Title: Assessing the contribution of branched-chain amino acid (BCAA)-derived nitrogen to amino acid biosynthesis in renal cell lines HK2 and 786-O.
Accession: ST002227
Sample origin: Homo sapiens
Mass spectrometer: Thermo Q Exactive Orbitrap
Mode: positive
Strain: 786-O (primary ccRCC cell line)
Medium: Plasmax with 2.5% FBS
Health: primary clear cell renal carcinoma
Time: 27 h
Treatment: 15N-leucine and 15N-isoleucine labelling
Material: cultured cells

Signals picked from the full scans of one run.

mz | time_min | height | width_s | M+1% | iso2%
289.236 | 1.52 | 3.7e5 | 12 | - | -
376.189 | 1.52 | 3.4e5 | 14 | - | -
336.200 | 1.52 | 3.0e5 | 12 | - | -
382.278 | 1.52 | 3.0e5 | 8 | - | -
338.252 | 1.52 | 2.9e5 | 6 | - | -
399.325 | 1.52 | 2.5e5 | 12 | - | -
729.587 | 1.52 | 2.4e5 | 6 | - | -
666.504 | 1.52 | 2.2e5 | 8 | - | -
431.350 | 1.52 | 1.9e5 | 12 | - | -
518.257 | 1.54 | 1.0e6 | 10 | 29 | -
694.419 | 1.54 | 9.6e5 | 9 | 70 | -
440.280 | 1.54 | 8.3e5 | 13 | 31 | 65
530.283 | 1.54 | 8.3e5 | 17 | 41 | 27
379.247 | 1.54 | 7.6e5 | 9 | - | -
444.258 | 1.54 | 7.5e5 | 9 | - | -
427.231 | 1.54 | 6.1e5 | 10 | - | -
676.446 | 1.54 | 5.0e5 | 13 | - | -
613.357 | 1.54 | 4.7e5 | 10 | - | -
738.443 | 1.54 | 4.5e5 | 14 | 102 | -
591.344 | 1.54 | 3.9e5 | 13 | - | -
657.383 | 1.54 | 3.9e5 | 8 | - | -
432.257 | 1.54 | 3.5e5 | 8 | - | -
517.260 | 1.54 | 3.4e5 | 5 | - | -
508.302 | 1.54 | 3.1e5 | 12 | - | -
465.284 | 1.54 | 2.7e5 | 9 | - | -
378.247 | 1.54 | 2.0e5 | 9 | - | -
451.229 | 1.56 | 9.4e5 | 12 | - | -
329.152 | 1.56 | 8.0e5 | 21 | 34 | -
462.268 | 1.56 | 6.9e5 | 9 | - | -
399.246 | 1.56 | 6.1e5 | 10 | - | -
159.065 | 1.56 | 5.9e5 | 8 | - | -
277.179 | 1.56 | 5.9e5 | 14 | - | -
421.258 | 1.56 | 5.7e5 | 9 | - | -
236.112 | 1.56 | 5.4e5 | 9 | - | -
428.299 | 1.56 | 5.3e5 | 13 | - | -
525.305 | 1.56 | 5.2e5 | 10 | - | -
107.049 | 1.56 | 5.2e5 | 10 | - | -
101.059 | 1.56 | 5.1e5 | 12 | - | -
481.279 | 1.56 | 5.1e5 | 9 | - | -
445.242 | 1.56 | 4.9e5 | 9 | - | -
